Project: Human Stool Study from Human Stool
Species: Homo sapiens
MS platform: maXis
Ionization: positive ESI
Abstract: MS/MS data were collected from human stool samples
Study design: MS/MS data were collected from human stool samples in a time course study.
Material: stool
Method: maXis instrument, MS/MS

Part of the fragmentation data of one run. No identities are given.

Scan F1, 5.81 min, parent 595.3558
133.0871,84 166.0911,77 180.1013,119 299.1788,649 300.1860,695 301.1874,194 303.0963,71 326.1693,103 344.1733,135 345.1842,677 346.1872,209 360.1270,73 368.0960,77 424.2587,118 425.2782,167 426.2784,86 468.2531,87 470.2712,999 471.2723,149 472.2849,83 593.3383,223 595.3559,527

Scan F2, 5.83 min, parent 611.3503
164.0688,125 177.1139,124 180.1044,999 181.1054,276 210.1097,137 219.0753,112 259.1499,139 282.1518,109 287.1477,143 301.1565,153 303.1744,476 304.1721,124 311.1290,109 317.1516,355 319.1669,246 331.9420,129 429.1490,125 484.2540,218 485.2563,198 486.2635,175 487.2405,121 490.1791,110

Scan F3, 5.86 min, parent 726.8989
169.1307,349 197.1275,325 198.1276,180 199.1067,311 209.0874,178 217.1338,189 227.1000,999 228.1104,217 249.1230,271 293.1796,186 295.1867,252 296.1944,254 326.1734,384 342.1824,430 367.2664,192 379.1334,200 395.2598,294 475.2150,260 476.2206,223 486.2687,187 583.3144,378 584.3173,237

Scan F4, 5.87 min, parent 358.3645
65.9303,167 93.9235,149 103.0563,199 107.0472,149 108.0827,151 133.0657,153 161.1374,162 168.1053,155 182.0885,153 217.2538,149 219.0152,165 222.0848,149 227.0717,158 227.1825,190 230.0207,165 240.1199,155 255.1080,336 259.0001,153 270.0757,149 297.1167,197 297.2178,162 358.3664,999

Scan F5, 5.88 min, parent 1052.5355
141.0512,247 155.0700,853 157.0856,244 173.0795,270 199.0925,357 217.1328,241 227.1011,277 316.1590,259 326.1677,370 368.8317,249 438.2325,254 471.2197,288 491.2419,930 492.2537,324 534.2983,293 535.2889,275 562.2950,282 706.3810,241 735.3661,999 807.4264,311 887.4366,293 1052.5491,270

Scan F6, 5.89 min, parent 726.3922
120.0796,130 150.0563,176 169.1312,308 197.1262,351 199.1047,341 227.0987,999 228.1018,117 245.1268,172 249.1222,376 296.1923,416 297.1960,161 326.1664,405 342.1765,345 367.2634,136 393.2388,119 395.2606,232 425.2591,130 455.2583,216 475.2147,385 476.2172,145 583.3140,344 584.3180,188

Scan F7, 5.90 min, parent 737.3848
110.0702,103 167.0885,103 169.1322,652 171.1482,103 173.0795,102 180.1008,157 195.1059,100 197.1249,999 198.1272,177 227.0967,141 296.1924,948 297.1946,358 305.1747,107 328.1794,128 338.1349,113 367.2653,193 393.2441,151 395.2606,127 396.2678,123 417.2335,107 455.2438,110 735.3294,126

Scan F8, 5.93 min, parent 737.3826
65.0855,165 155.0670,216 169.1330,403 180.0992,204 197.1235,999 199.1400,165 207.0720,161 214.0945,193 235.1174,157 296.1913,573 297.1971,185 329.1742,271 330.1844,163 364.1460,206 367.1500,214 421.2517,187 445.2254,180 513.1939,191 540.3389,191 583.3009,199 593.3280,182 640.7169,178

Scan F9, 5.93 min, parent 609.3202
124.0723,99 136.0743,101 168.0979,90 180.0995,999 181.0984,125 194.0754,86 218.0829,85 231.1597,85 287.1356,92 289.1499,87 299.1265,79 301.1515,97 303.1664,358 304.1731,151 319.1603,130 337.1979,97 347.1527,82 437.2505,79 468.2382,82 484.2630,113 516.2921,83 607.3216,98

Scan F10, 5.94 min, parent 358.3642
121.0285,36 122.0629,40 122.0870,34 148.0717,32 182.0532,34 184.2040,64 198.0808,35 200.1998,79 202.2150,234 203.2180,78 207.1199,38 241.2098,35 259.9472,32 267.0813,36 276.1389,33 283.0889,40 296.8882,37 298.1774,37 349.8715,36 356.3474,318 356.4195,52 358.3639,999

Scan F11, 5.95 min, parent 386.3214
123.0847,115 157.1031,117 159.1122,178 161.0806,114 168.1071,117 176.0714,125 191.0019,129 208.0936,139 209.1128,117 214.1703,114 216.1936,117 226.0300,125 227.0672,180 229.1354,120 265.0807,132 279.1263,115 293.0681,114 311.1738,127 327.1418,125 354.7740,127 368.2927,119 386.3215,999

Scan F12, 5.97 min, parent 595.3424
126.0894,140 166.0828,212 180.1007,284 194.0288,124 227.1104,134 243.1472,128 287.0861,195 299.1701,207 303.1673,141 316.1096,182 327.1602,127 344.1666,217 345.1754,567 346.1776,188 428.2509,238 470.2609,999 471.2625,386 472.2565,157 515.2145,175 579.2603,187 579.3256,124 595.3422,701

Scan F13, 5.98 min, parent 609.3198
131.0873,68 136.0734,117 136.1133,79 174.0933,63 180.0994,999 181.1007,66 259.1750,71 287.1297,89 287.1609,63 303.1657,227 304.1665,168 305.1851,74 317.1444,96 319.1656,85 344.1627,73 363.7942,67 383.1455,74 468.2364,65 484.2405,95 545.2977,91 594.3126,65 607.2798,122

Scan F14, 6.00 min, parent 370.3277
106.0685,38 107.0930,43 121.0027,39 145.0381,39 157.0525,43 170.0692,42 172.0361,42 192.1187,40 198.1880,50 199.1500,43 200.1975,134 201.2030,38 213.1263,43 215.1233,45 216.1915,236 218.0897,39 230.1856,39 283.1089,43 295.0782,75 321.1271,42 327.1464,62 370.3266,999

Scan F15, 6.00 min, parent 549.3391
113.0626,34 150.0917,57 176.9645,34 180.1030,45 199.1824,38 212.1383,36 213.1599,32 217.1133,41 257.1611,37 299.1732,635 300.1805,999 301.1821,370 323.6862,32 353.1521,34 355.1084,37 424.2520,145 425.2619,266 426.2697,67 493.4549,35 506.3028,41 547.3474,90 549.3382,363

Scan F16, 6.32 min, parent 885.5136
155.0704,270 159.0930,277 173.0800,217 217.1132,190 229.1812,221 287.0150,194 302.1451,215 303.1646,212 322.1364,235 373.1418,197 374.2716,181 443.1444,192 565.1897,203 653.2329,201 754.9799,215 760.4332,313 761.3843,185 761.4260,293 762.4362,217 791.4408,197 883.4854,203 885.5084,999

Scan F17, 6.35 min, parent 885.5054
137.0238,395 141.0691,487 155.0727,999 173.0749,599 181.0564,379 182.1037,400 199.0832,369 229.1514,395 237.1273,395 251.2086,395 262.1342,384 270.1795,425 347.1519,461 379.1119,369 393.1654,379 423.1606,369 442.2375,369 468.2533,748 602.2465,435 717.6909,389 760.4280,548 761.4244,579

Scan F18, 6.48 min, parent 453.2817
130.0689,100 133.0982,56 137.0971,59 149.0939,73 159.1152,77 160.0373,76 161.1312,150 177.0296,62 203.0914,75 208.0962,70 231.1798,59 263.1876,59 275.1404,62 351.2505,148 352.2513,143 354.1870,84 369.6794,59 375.2463,87 381.2533,57 393.2608,136 395.2708,95 453.2833,999

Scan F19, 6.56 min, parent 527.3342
51.9401,112 95.0894,140 108.0850,180 135.1227,110 164.0705,128 175.0864,149 179.0753,115 185.1348,161 199.1026,112 239.1010,152 314.1436,161 387.1633,130 406.7177,112 427.2666,139 430.2677,110 440.1952,115 440.2494,110 454.3153,127 455.2950,128 473.3134,365 508.3549,174 527.3386,999

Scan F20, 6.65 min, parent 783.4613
155.0705,155 177.0903,225 180.1053,159 191.1117,143 235.1021,252 305.1865,222 316.2015,999 317.2030,287 332.1962,149 334.2103,401 335.2412,145 349.1752,661 350.1840,178 360.1891,886 360.2541,147 466.2260,204 491.2872,569 492.2867,183 493.2867,166 595.3423,344 631.3306,141 666.3654,147

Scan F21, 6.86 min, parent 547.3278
101.0733,103 105.0731,102 120.0807,153 147.1102,89 180.0979,276 255.1493,401 255.1883,143 264.1353,103 270.2351,92 271.0862,144 293.2084,102 300.1831,118 313.1668,100 321.1799,117 362.2238,154 422.2455,999 422.3321,148 423.2484,355 424.2545,104 530.2882,104 530.3438,113 547.3358,550

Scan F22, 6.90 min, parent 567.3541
108.0790,50 120.0814,52 126.0897,56 150.0226,37 173.1361,38 176.0998,37 180.1021,999 181.1055,128 213.1793,36 261.1554,49 273.1742,47 275.1608,41 296.0398,41 305.1804,102 315.1102,56 383.3103,55 415.3828,42 510.2754,37 527.3276,61 528.3376,81 546.9715,39 565.3767,40

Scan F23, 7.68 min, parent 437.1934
105.0700,110 120.0791,100 147.1129,128 157.0987,102 163.1349,77 167.0348,75 191.1384,110 195.0776,93 201.1644,111 211.1452,100 215.1426,79 217.9771,78 237.1577,103 255.2064,119 291.0265,75 292.1432,76 297.1809,81 297.2137,78 309.1679,78 381.3181,81 435.2650,103 437.1915,999

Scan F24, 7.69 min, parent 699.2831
150.9930,89 200.1391,89 263.1584,138 286.1430,220 308.1262,151 308.1691,113 313.1230,108 347.2036,96 413.2635,171 416.1768,92 422.2858,101 437.1796,119 509.7480,94 562.2564,242 563.2666,161 564.2695,120 565.2739,115 571.8112,99 583.2545,100 624.2982,90 697.3036,106 699.2811,999

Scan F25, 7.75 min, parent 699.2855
111.0438,171 129.9760,128 137.0318,206 180.1003,158 187.1408,115 189.0983,117 226.1405,110 277.0912,110 284.1436,113 286.1423,259 305.2095,133 308.1254,176 397.1980,120 415.2841,320 420.2587,121 422.7318,115 453.2788,120 562.2597,368 563.2568,272 564.2722,117 697.0527,110 699.2858,999

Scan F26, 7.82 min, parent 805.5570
155.0693,49 411.2460,44 413.2668,999 414.2680,402 415.2769,153 416.2829,105 431.2721,53

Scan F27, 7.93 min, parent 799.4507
308.2614,33 309.2565,90 310.2589,32 337.2520,32 355.2631,171 356.2659,43 373.2712,210 374.2777,79 375.2806,51 387.1899,58 391.2830,329 392.2817,70 409.1736,891 409.3056,32 410.1776,190 410.2642,37 411.1754,62 411.2446,89 413.2665,999 414.2666,140 431.2790,79 437.1978,34

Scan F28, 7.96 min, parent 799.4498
155.0699,59 309.2592,72 337.2533,41 355.2624,126 356.2623,36 373.2731,319 374.2795,72 391.2845,290 392.2849,47 393.2888,55 401.2478,45 409.1738,366 410.1761,101 411.2501,200 412.2528,130 413.2655,999 414.2692,107 431.2738,73 437.1891,100 455.3115,41 533.2736,41 604.8730,41

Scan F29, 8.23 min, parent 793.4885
102.0589,35 119.0901,58 120.0821,35 155.0707,142 173.0822,34 262.7398,35 299.1672,33 302.1969,35 375.2477,46 377.2656,43 379.2827,174 380.2857,52 402.9311,36 415.2128,38 416.2220,39 430.6562,36 437.0530,35 437.1924,999 438.2010,317 439.2060,140 474.1315,36 623.8223,34

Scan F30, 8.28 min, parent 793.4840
97.0259,33 107.0852,35 155.0693,66 173.1272,39 220.9423,34 299.1324,31 354.1419,33 379.2802,135 380.2787,70 434.8325,35 435.2891,53 437.1923,999 437.2967,41 438.1995,341 438.2495,45 438.3041,31 439.1936,52 460.0277,31 521.2789,35 584.2363,33 616.7274,31 617.7347,32
